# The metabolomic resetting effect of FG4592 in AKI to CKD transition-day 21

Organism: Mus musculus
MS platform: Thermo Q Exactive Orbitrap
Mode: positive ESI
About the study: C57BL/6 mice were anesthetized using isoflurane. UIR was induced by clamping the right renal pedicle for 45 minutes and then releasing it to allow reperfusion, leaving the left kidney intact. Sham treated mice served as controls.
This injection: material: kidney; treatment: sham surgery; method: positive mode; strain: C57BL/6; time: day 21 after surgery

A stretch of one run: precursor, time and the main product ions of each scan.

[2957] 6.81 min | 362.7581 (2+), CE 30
VERY STRONG (50-100%) | 102.0916
STRONG (20-50%) | 58.0659 123.1168 202.1072 362.7584 541.3472
MEDIUM (5-20%) | 62.0608 81.0704 84.0812 140.1432 193.1383 284.1852 341.2426 585.3726

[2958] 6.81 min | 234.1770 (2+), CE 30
VERY STRONG (50-100%) | 193.1385
STRONG (20-50%) | 102.0918 118.0863 193.6398 202.1070 211.9404
MEDIUM (5-20%) | 62.0608 88.0221 104.1074 123.1170 131.9743 193.0492 193.9304 216.1384

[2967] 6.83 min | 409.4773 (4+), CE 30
VERY STRONG (50-100%) | 120.0808
STRONG (20-50%) | 129.1022
MEDIUM (5-20%) | 121.0842 130.0497 147.0762 199.1074 226.1178 240.1339 243.1443 249.1228 277.1163 295.6681 337.1495 453.2430

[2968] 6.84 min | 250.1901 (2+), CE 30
VERY STRONG (50-100%) | 102.0915 116.1069 123.1168 231.0971 316.2116
STRONG (20-50%) | 62.0607 76.0761 137.0456 232.1009 250.1908 302.1958
MEDIUM (5-20%) | 81.0703 158.0808 232.0807

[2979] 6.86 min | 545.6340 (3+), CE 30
VERY STRONG (50-100%) | 120.0808
STRONG (20-50%) | 129.1021 249.1228 433.2036
MEDIUM (5-20%) | 130.0498 147.0760 209.0912 226.1179 269.1244 277.1173 286.1503 337.1510 342.2120 1017.5682

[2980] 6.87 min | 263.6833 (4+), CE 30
VERY STRONG (50-100%) | 102.0915 123.1168 144.1016 302.1955
STRONG (20-50%) | 86.0968 87.0443 344.2060
MEDIUM (5-20%) | 81.0703 143.0937 150.0580 193.1382 202.1068 441.3337 466.3188

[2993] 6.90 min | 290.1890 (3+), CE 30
VERY STRONG (50-100%) | 123.1169 202.1071
STRONG (20-50%) | 81.0703 92.6761 132.1021 143.0938 243.1461
MEDIUM (5-20%) | 85.0651 86.0970 122.9243 243.1165 245.1491 302.1961 778.7945

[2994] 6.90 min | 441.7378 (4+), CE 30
VERY STRONG (50-100%) | 129.1021 136.0614
STRONG (20-50%) | 130.0494 227.1019 249.1226 975.1501
MEDIUM (5-20%) | 144.0633 148.0604 207.2020 261.5632 298.9621 377.3229 423.1010

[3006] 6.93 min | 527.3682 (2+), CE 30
VERY STRONG (50-100%) | 102.0916
STRONG (20-50%) | 527.3703
MEDIUM (5-20%) | 84.0811 103.0952 123.1171 128.1076 144.1017 184.1695 202.1078 302.1974 334.7274 375.7632 376.2686
WEAK (0-5%) | 86.0973

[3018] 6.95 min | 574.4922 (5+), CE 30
VERY STRONG (50-100%) | 226.1190 585.2516
STRONG (20-50%) | 201.0875 213.0869 215.1382 240.1344 244.1304 344.1281 586.2574 587.2483
MEDIUM (5-20%) | 209.0926 355.1611 716.2916 976.5537

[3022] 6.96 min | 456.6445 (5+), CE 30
VERY STRONG (50-100%) | 213.0874 226.1181 242.1857
STRONG (20-50%) | 180.9672 185.0913 209.0918 215.1387 240.1359 244.1298 247.0308 316.7091 423.2130 585.2499 611.6686

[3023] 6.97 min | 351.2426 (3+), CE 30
VERY STRONG (50-100%) | 102.0916 123.1172 193.1381
STRONG (20-50%) | 74.0969 86.0967 202.1073 302.1965 334.7264
MEDIUM (5-20%) | 81.0702 120.0804 129.1019 193.6395 284.1882 284.6850

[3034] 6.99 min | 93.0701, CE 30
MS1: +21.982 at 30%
VERY STRONG (50-100%) | 71.0296 91.0546 93.0702
STRONG (20-50%) | 53.0394 80.0348
WEAK (0-5%) | 51.0236 62.0243 77.0391 78.0373 81.0339

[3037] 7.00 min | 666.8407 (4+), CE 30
VERY STRONG (50-100%) | 227.0657 316.1133
STRONG (20-50%) | 187.0710 189.0869 215.1024 217.0815 245.0762 258.1082 286.1028 288.1191 387.1495 938.5150 1090.5668
MEDIUM (5-20%) | 864.9904

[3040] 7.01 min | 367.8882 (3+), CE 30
VERY STRONG (50-100%) | 84.0811 86.0604 86.0968 129.1023
STRONG (20-50%) | 102.0553 114.0549 144.1017 161.1285 201.1237 503.3546
MEDIUM (5-20%) | 84.0450 274.2118 372.7725 631.4471

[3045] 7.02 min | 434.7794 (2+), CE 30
VERY STRONG (50-100%) | 102.0916 334.7271
STRONG (20-50%) | 123.1168 202.1070 234.1774 284.1856 485.2859
MEDIUM (5-20%) | 62.0607 81.0704 84.0812 193.1378 234.6792 285.1830 335.2280

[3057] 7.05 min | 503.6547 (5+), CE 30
VERY STRONG (50-100%) | 249.1232 352.1979
STRONG (20-50%) | 176.6022 243.1453 255.1450 277.1189 618.3229
MEDIUM (5-20%) | 226.1181 342.2134 353.2005 600.3126 619.3248 1164.7949 1243.6362

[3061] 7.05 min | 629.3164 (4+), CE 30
VERY STRONG (50-100%) | 249.1229 352.1969
STRONG (20-50%) | 226.1186 243.1453 618.3267
MEDIUM (5-20%) | 186.0908 240.1337 255.1456 277.1173 342.2141 453.2425 487.9440 1170.6836 2320.0210

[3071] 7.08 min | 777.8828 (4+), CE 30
VERY STRONG (50-100%) | 227.0661 316.1137
STRONG (20-50%) | 245.0761 288.1186 387.1505
MEDIUM (5-20%) | 215.1020 217.0811 244.0927 258.1081 286.1029 298.1028 317.1161 1145.5848 1246.1307

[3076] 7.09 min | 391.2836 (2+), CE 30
VERY STRONG (50-100%) | 149.0233
MEDIUM (5-20%) | 57.0707 71.0861 167.0337
WEAK (0-5%) | 102.0915 150.0269

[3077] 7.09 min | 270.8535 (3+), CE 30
VERY STRONG (50-100%) | 102.0916 123.1169 144.1017
STRONG (20-50%) | 81.0704 87.0445 89.0602 193.1385 202.1069 214.1434 215.1064 302.1958
MEDIUM (5-20%) | 62.0610 107.0498 344.2057

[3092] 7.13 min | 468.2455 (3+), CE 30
VERY STRONG (50-100%) | 129.1022 226.1185 331.1606
STRONG (20-50%) | 120.0806 314.1337 574.2806
MEDIUM (5-20%) | 115.0867 226.1531 244.1290 277.1186 323.1701 332.1640 502.2679 617.2913

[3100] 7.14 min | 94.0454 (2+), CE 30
VERY STRONG (50-100%) | 71.0296 80.0348 91.0546
STRONG (20-50%) | 53.0393 82.5376
MEDIUM (5-20%) | 59.5218 67.0549 68.5270 71.5302 78.0374 80.5354 91.5426 92.0580 105.0451

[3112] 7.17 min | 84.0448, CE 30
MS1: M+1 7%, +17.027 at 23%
VERY STRONG (50-100%) | 84.0448
MEDIUM (5-20%) | 56.0502
WEAK (0-5%) | 55.0550 57.0342

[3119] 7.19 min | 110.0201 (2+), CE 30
VERY STRONG (50-100%) | 87.0044
STRONG (20-50%) | 96.0096 113.9638 131.9742
MEDIUM (5-20%) | 69.0705 87.5061 97.0098 98.5123
WEAK (0-5%) | 55.0550 68.0501 77.9990 86.0068 88.0045 94.0121

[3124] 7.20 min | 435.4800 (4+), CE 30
VERY STRONG (50-100%) | 120.0809 129.1022
STRONG (20-50%) | 136.0756 141.1019 149.0232 166.0863 169.0968 186.1233 214.1185 251.1025
MEDIUM (5-20%) | 127.0864 216.1345 492.2773 768.4252

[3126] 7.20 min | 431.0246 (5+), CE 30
VERY STRONG (50-100%) | 213.0867 226.1182 240.1342 552.8283 718.4502 865.5228 1201.0813
STRONG (20-50%) | 215.1377 221.6851 230.0257 276.3212 465.9577 669.9058 670.0352

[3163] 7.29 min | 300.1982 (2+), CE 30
VERY STRONG (50-100%) | 143.0939 193.1384 250.1538
STRONG (20-50%) | 57.0706 85.0652 123.1168 202.1072 216.1227 245.1493
MEDIUM (5-20%) | 159.0652 184.1329 193.6395 250.6557 459.2693

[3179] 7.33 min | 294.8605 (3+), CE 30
VERY STRONG (50-100%) | 123.1168 143.0939 202.1071
STRONG (20-50%) | 81.0704 184.1332 216.1226 250.1537 302.1956
MEDIUM (5-20%) | 85.0653 145.0493 159.0650 162.0758 190.1236 245.1498

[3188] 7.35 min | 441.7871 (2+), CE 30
VERY STRONG (50-100%) | 216.1227 284.6830
STRONG (20-50%) | 123.1169 184.1337 184.1691 202.1075 285.1841 334.7272 335.2290 391.7422 485.2838 585.3741
MEDIUM (5-20%) | 234.1779 284.1859

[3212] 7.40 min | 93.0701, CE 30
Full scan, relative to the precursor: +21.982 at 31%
VERY STRONG (50-100%) | 71.0297 91.0546 93.0702
STRONG (20-50%) | 53.0394 80.0348
WEAK (0-5%) | 51.0237 65.0391 77.0391 78.0376 81.0340 87.0426 89.0398

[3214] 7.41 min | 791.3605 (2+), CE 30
VERY STRONG (50-100%) | 136.0756 148.0602 237.1344 263.0869 331.1504 333.1667 351.1765 391.1967 448.2299 561.3142 562.2648
STRONG (20-50%) | 110.0715 193.0968 772.4082

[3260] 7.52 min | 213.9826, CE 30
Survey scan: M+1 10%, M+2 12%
VERY STRONG (50-100%) | 149.9404
MEDIUM (5-20%) | 131.9294 141.0001 158.0272 167.9509 168.1015 172.9562 172.9769 185.0712 190.9877
WEAK (0-5%) | 72.0812 95.0498 163.9565 196.0971

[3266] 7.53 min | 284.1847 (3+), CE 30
VERY STRONG (50-100%) | 123.1168 202.1072
STRONG (20-50%) | 81.0703 143.0939 243.1477
MEDIUM (5-20%) | 84.0814 95.0861 124.1204 145.0498 184.1335 190.1249 203.1105 245.1490 284.1880

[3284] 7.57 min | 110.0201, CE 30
VERY STRONG (50-100%) | 87.0044
STRONG (20-50%) | 96.0096
MEDIUM (5-20%) | 69.0705
WEAK (0-5%) | 55.0550 68.0501 72.9375 77.9990 82.0656 86.0068 88.0042 94.0122 97.0098 99.0137 105.0147

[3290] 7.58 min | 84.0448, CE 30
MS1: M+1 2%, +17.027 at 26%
VERY STRONG (50-100%) | 84.0449
MEDIUM (5-20%) | 56.0503
WEAK (0-5%) | 55.0550 57.0342

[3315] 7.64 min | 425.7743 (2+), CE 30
VERY STRONG (50-100%) | 284.6832
STRONG (20-50%) | 86.0969 123.1168 184.1329 202.1075 285.1853 384.7344 425.7746
MEDIUM (5-20%) | 72.0814 84.0812 217.0318 264.6676 385.2378 779.2231

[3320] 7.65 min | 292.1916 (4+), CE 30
VERY STRONG (50-100%) | 123.1170 143.0940 202.1072
STRONG (20-50%) | 81.0706 102.0920 145.0497 184.1338 193.1376 216.1225 245.1499 250.1551 275.1999
MEDIUM (5-20%) | 85.0657 190.1249

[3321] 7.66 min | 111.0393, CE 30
VERY STRONG (50-100%) | 69.0705 87.0044
STRONG (20-50%) | 55.0550 96.0096
MEDIUM (5-20%) | 68.0501 83.0608 88.0045 94.0122 97.0098
WEAK (0-5%) | 57.0706 77.9990 83.0497 83.0861 98.0075

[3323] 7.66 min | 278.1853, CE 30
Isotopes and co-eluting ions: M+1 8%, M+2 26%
VERY STRONG (50-100%) | 149.0233
STRONG (20-50%) | 57.0707
WEAK (0-5%) | 167.0338 171.1252

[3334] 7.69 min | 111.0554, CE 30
VERY STRONG (50-100%) | 69.0705 87.0045
STRONG (20-50%) | 55.0550 96.0096 111.0556
MEDIUM (5-20%) | 68.0501 83.0609 88.0046 94.0122 97.0098
WEAK (0-5%) | 70.0658 77.9991 83.0859 98.0075

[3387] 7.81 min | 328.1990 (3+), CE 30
VERY STRONG (50-100%) | 123.1169 143.0939 202.1073
STRONG (20-50%) | 81.0704 85.0289 190.1247 216.1229
MEDIUM (5-20%) | 89.0602 114.5654 133.0858 145.0490 243.1463 245.1493 283.1739

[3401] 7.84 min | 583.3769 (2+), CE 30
VERY STRONG (50-100%) | 102.0916 216.1228
STRONG (20-50%) | 123.1170 202.1075
MEDIUM (5-20%) | 84.0813 86.0967 217.1255 284.1857 298.2009 334.7272 335.2282 375.7663 476.3167 485.2853

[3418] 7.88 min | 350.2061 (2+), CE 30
VERY STRONG (50-100%) | 143.0940
STRONG (20-50%) | 123.1169 202.1072 216.1228 250.1541
MEDIUM (5-20%) | 143.5957 156.1019 159.0650 184.1331 245.1492 250.6555
WEAK (0-5%) | 81.0703 115.0392 324.2165

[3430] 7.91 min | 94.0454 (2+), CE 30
VERY STRONG (50-100%) | 71.0297 80.0349
STRONG (20-50%) | 53.0394 82.5375 91.0546
MEDIUM (5-20%) | 59.5218 67.0548 68.5269 71.5303 78.0374 80.5358 81.0338 92.0580 105.0451

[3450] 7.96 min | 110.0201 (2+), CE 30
VERY STRONG (50-100%) | 87.0044
STRONG (20-50%) | 96.0096 113.9638
MEDIUM (5-20%) | 69.0705 87.5059 98.5123 131.9742
WEAK (0-5%) | 55.0550 68.0501 77.9992 82.0655 86.0068 94.0122 97.0098

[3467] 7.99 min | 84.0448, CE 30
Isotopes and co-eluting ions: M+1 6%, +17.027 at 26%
VERY STRONG (50-100%) | 84.0449
STRONG (20-50%) | 56.0503
WEAK (0-5%) | 55.0550 57.0343

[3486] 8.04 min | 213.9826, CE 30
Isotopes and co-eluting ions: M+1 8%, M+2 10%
VERY STRONG (50-100%) | 149.9403
MEDIUM (5-20%) | 72.0811 131.9297 141.0005 154.0416 158.0272 167.9506 172.9562 172.9777 185.0701 190.9878
WEAK (0-5%) | 70.0658 154.0621 168.1014

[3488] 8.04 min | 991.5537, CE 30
VERY STRONG (50-100%) | 444.2269 731.6221 755.8867 756.1398 756.3887 780.9077
STRONG (20-50%) | 543.2978 608.3143 731.3781 745.3833 756.6406 781.1576 781.4052 858.4619

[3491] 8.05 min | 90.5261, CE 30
VERY STRONG (50-100%) | 72.0814
MEDIUM (5-20%) | 70.0657 73.0847
WEAK (0-5%) | 55.0550 56.9655 57.0580 72.0450

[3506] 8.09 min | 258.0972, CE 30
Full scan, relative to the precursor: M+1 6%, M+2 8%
VERY STRONG (50-100%) | 258.0974
MEDIUM (5-20%) | 106.0652
WEAK (0-5%) | 140.0679 240.0873

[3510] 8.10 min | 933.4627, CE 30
VERY STRONG (50-100%) | 444.2278 608.3161 731.3739 745.3832 756.1449 756.3887 756.6415 858.4608
STRONG (20-50%) | 543.2980 608.8135 749.1379 755.8914 781.1612 781.4061

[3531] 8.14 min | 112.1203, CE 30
VERY STRONG (50-100%) | 69.0705
STRONG (20-50%) | 55.0550
MEDIUM (5-20%) | 70.0294 70.0658 70.0738 96.0084
WEAK (0-5%) | 53.0030 67.0550 68.0501 83.0860 84.0812 89.0022 95.0243 98.0075

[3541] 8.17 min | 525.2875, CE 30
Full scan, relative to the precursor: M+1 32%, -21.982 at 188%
VERY STRONG (50-100%) | 525.2885
WEAK (0-5%) | 70.0657 86.0965 86.9077 91.0944 120.0808 184.0746 348.4043 370.8828 421.0486

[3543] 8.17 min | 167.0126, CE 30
VERY STRONG (50-100%) | 120.0809
STRONG (20-50%) | 84.9602 149.0233
MEDIUM (5-20%) | 102.9706 120.9809 121.0843 142.9669
WEAK (0-5%) | 124.0506 125.0710 125.9644 126.0552 131.0488 143.9967 144.9658

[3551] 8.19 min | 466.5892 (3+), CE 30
VERY STRONG (50-100%) | 120.0810
STRONG (20-50%) | 101.0710
MEDIUM (5-20%) | 102.0552 121.0846 143.1176 171.1125 201.0871 202.0530 323.1456 328.1569 346.1694 438.7744 439.2777
WEAK (0-5%) | 791.4541

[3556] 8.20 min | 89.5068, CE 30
VERY STRONG (50-100%) | 72.0814
STRONG (20-50%) | 72.0450
MEDIUM (5-20%) | 70.0658
WEAK (0-5%) | 55.0550 60.0451 61.0291 61.0484 87.0045

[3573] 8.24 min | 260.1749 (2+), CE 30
VERY STRONG (50-100%) | 260.1748
MEDIUM (5-20%) | 85.0288 90.0916 139.1119 140.5986 185.1537 201.1123 214.0709
WEAK (0-5%) | 58.0659 72.0812 122.0269 160.0602 238.1609 242.1201

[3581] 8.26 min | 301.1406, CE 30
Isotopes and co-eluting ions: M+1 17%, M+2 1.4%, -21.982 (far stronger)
VERY STRONG (50-100%) | 301.1407
MEDIUM (5-20%) | 86.0968 143.0944
WEAK (0-5%) | 81.0703 102.0921 143.1175 171.2132

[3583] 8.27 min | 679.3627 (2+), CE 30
VERY STRONG (50-100%) | 143.1178
STRONG (20-50%) | 129.1022 171.1128 356.1446
MEDIUM (5-20%) | 171.0763 226.1182 227.1025 240.1340 244.1289 246.1803 531.3154 754.3615 999.5323 1000.5405

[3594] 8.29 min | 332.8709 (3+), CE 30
VERY STRONG (50-100%) | 123.1169 143.0940 202.1073 216.1228
STRONG (20-50%) | 81.0704 159.0651 250.1542 416.2275
MEDIUM (5-20%) | 114.5651 143.5956 145.0492 184.1329 250.6559 459.2693

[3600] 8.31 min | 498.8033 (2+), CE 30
VERY STRONG (50-100%) | 216.1228 453.3431
STRONG (20-50%) | 123.1169 202.1074 284.6830 435.3326
MEDIUM (5-20%) | 84.0812 184.1326 284.1859 291.1938 391.7428 436.3364 454.3457 485.2856

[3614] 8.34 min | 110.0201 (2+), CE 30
VERY STRONG (50-100%) | 87.0045
STRONG (20-50%) | 96.0097 113.9639 131.9743
MEDIUM (5-20%) | 69.0705 87.5060 98.5124
WEAK (0-5%) | 55.0551 68.0501 77.9992 82.0656 86.0067 94.0123 97.0099

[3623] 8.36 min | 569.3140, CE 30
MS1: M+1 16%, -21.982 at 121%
VERY STRONG (50-100%) | 569.3139
WEAK (0-5%) | 70.0656 86.0969 129.1026

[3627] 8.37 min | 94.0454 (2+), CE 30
VERY STRONG (50-100%) | 71.0297 80.0349
STRONG (20-50%) | 53.0394 82.5376 91.0547
MEDIUM (5-20%) | 59.5219 67.0549 68.5270 71.5301 78.0374 80.5355 91.5428 92.0580 105.0449

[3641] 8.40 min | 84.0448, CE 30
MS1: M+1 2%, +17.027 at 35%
VERY STRONG (50-100%) | 84.0449
MEDIUM (5-20%) | 56.0503
WEAK (0-5%) | 55.0551 57.0342

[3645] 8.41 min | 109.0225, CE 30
VERY STRONG (50-100%) | 87.0045
STRONG (20-50%) | 96.0097
MEDIUM (5-20%) | 86.0068 94.0123
WEAK (0-5%) | 64.9863 67.0549 72.9377 77.9991 80.0499 81.0704 82.0656 90.9479 95.0120

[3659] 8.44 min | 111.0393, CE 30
VERY STRONG (50-100%) | 69.0705 87.0044
STRONG (20-50%) | 55.0550 96.0096
MEDIUM (5-20%) | 68.0501 83.0608 88.0045 94.0122 97.0098
WEAK (0-5%) | 70.0658 77.9991 82.0656 83.0859 98.0076

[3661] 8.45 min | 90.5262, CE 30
VERY STRONG (50-100%) | 72.0814
MEDIUM (5-20%) | 70.0657
WEAK (0-5%) | 57.0581 65.0393 72.0451 73.0847

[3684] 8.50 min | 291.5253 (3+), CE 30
VERY STRONG (50-100%) | 102.0916 123.1169 193.1384 206.1177
STRONG (20-50%) | 81.0705 149.0596 184.1330 202.1073 302.1964
MEDIUM (5-20%) | 92.6747 130.0650 245.1501 345.2383 406.2206

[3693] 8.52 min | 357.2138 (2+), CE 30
VERY STRONG (50-100%) | 216.1230
STRONG (20-50%) | 123.1170 159.0651 202.1074 416.2277
MEDIUM (5-20%) | 81.0704 99.0444 115.0391 176.0916 184.1332 195.0992 217.1261 250.1539 250.6560

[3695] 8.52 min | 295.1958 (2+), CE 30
VERY STRONG (50-100%) | 149.0596 184.1333 202.1077 206.1169 245.1519
STRONG (20-50%) | 57.0705 85.0654 123.1168 302.1972 449.2647
MEDIUM (5-20%) | 81.0704 140.1433 184.6343 245.6524

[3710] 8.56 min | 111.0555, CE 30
VERY STRONG (50-100%) | 69.0705 87.0045
STRONG (20-50%) | 55.0550 96.0097 111.0556
MEDIUM (5-20%) | 68.0501 83.0608 88.0046 97.0099
WEAK (0-5%) | 77.9990 83.0862 94.0122 94.0292 98.0076

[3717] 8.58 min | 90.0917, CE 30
VERY STRONG (50-100%) | 72.0814 90.0918
MEDIUM (5-20%) | 70.0658 72.0450
WEAK (0-5%) | 55.0550 57.0582 61.0291 73.0655 73.0847

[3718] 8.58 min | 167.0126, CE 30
VERY STRONG (50-100%) | 120.0810
STRONG (20-50%) | 84.9602 149.0233
MEDIUM (5-20%) | 102.9705 120.9809 121.0842 142.9670
WEAK (0-5%) | 107.0860 121.0655 125.0710 125.9643 126.0549 131.0494 143.9966

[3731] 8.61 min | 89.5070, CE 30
VERY STRONG (50-100%) | 72.0814
STRONG (20-50%) | 72.0450
MEDIUM (5-20%) | 70.0658
WEAK (0-5%) | 55.0550 57.0581 60.0452 61.0292 72.0167 73.0654

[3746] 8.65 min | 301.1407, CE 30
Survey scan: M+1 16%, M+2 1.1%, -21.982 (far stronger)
VERY STRONG (50-100%) | 301.1400
MEDIUM (5-20%) | 84.0812 255.1107
WEAK (0-5%) | 86.0974 95.0862 109.1013 123.0617 269.8906

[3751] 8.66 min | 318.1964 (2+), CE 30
VERY STRONG (50-100%) | 89.0602 99.0808 100.0841
STRONG (20-50%) | 133.0860
MEDIUM (5-20%) | 60.0814 73.0289 80.0550 81.0704 102.0678 174.1208 258.1420
WEAK (0-5%) | 82.0737 173.1175 177.1125

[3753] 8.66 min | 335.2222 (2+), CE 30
VERY STRONG (50-100%) | 89.0602 133.0860
STRONG (20-50%) | 80.0550
MEDIUM (5-20%) | 102.0682 107.0707 158.1183 177.1113 189.3217 415.6494 590.8208
WEAK (0-5%) | 60.1442 123.1169 144.8939 276.6140

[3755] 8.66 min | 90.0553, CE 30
VERY STRONG (50-100%) | 72.0814
MEDIUM (5-20%) | 70.0657 72.0450 90.0554
WEAK (0-5%) | 55.0551 56.9656 61.0291 73.0848

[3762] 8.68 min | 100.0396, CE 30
VERY STRONG (50-100%) | 58.0295 69.0341
STRONG (20-50%) | 60.0451 82.0656

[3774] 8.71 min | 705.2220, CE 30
VERY STRONG (50-100%) | 604.3853 604.8850 668.8998 669.4095
STRONG (20-50%) | 453.8045 522.2731 676.3817
MEDIUM (5-20%) | 445.7878 454.3070 525.6512 526.3194 596.3030 630.3283 656.4599

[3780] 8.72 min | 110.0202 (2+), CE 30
VERY STRONG (50-100%) | 87.0045
STRONG (20-50%) | 96.0097 113.9638 131.9743
MEDIUM (5-20%) | 69.0705 87.5061 98.5124
WEAK (0-5%) | 55.0550 72.9378 77.9992 86.0068 88.0045 94.0122 97.0099

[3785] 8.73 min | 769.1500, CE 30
VERY STRONG (50-100%) | 604.3834 668.9037 669.4106 732.9579 733.4589
STRONG (20-50%) | 604.8859 659.8997 669.9102 733.9545
MEDIUM (5-20%) | 401.1680 526.3209 630.3188 654.1260 676.8758

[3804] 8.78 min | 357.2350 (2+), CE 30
VERY STRONG (50-100%) | 89.0602 133.0860
MEDIUM (5-20%) | 73.0290 80.0550 87.0449 102.0678 124.0808 155.1000 177.1123
WEAK (0-5%) | 90.0636 107.0710 134.0898 146.0943 164.1050

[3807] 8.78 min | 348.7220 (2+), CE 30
VERY STRONG (50-100%) | 89.0602 133.0860
STRONG (20-50%) | 80.0550
MEDIUM (5-20%) | 73.0290 87.0443 102.0680 124.0809 136.0620 177.1119
WEAK (0-5%) | 90.0635 107.0705 111.0729 146.0933 283.1754

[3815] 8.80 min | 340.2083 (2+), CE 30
VERY STRONG (50-100%) | 89.0602
STRONG (20-50%) | 102.0678 133.0861
MEDIUM (5-20%) | 73.0291 80.0551 177.1121
WEAK (0-5%) | 61.8289 70.8694 88.5463 90.0634 124.0808 141.1869 168.7706 298.0153

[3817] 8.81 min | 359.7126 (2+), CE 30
VERY STRONG (50-100%) | 89.0602
STRONG (20-50%) | 133.0861 525.2868
MEDIUM (5-20%) | 90.0630 92.6717 109.9407 117.1873 156.7971 164.9207 177.1122 179.8712 481.2602 569.3153 618.3090

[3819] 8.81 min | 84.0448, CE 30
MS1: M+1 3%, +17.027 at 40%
VERY STRONG (50-100%) | 84.0449
MEDIUM (5-20%) | 56.0503
WEAK (0-5%) | 55.0550 57.0343 74.0971

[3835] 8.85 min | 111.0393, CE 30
VERY STRONG (50-100%) | 69.0706 87.0045
STRONG (20-50%) | 55.0550 96.0097
MEDIUM (5-20%) | 68.0502 88.0045 97.0099
WEAK (0-5%) | 57.0707 70.0658 77.9992 83.0609 83.0860 94.0123 98.0077

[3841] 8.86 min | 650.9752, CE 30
VERY STRONG (50-100%) | 604.3847 604.8890
STRONG (20-50%) | 453.8037 525.9877 595.8705 630.3214
MEDIUM (5-20%) | 404.7308 427.2769 485.5230 515.2740 549.2632 560.8682 603.3473 612.8242
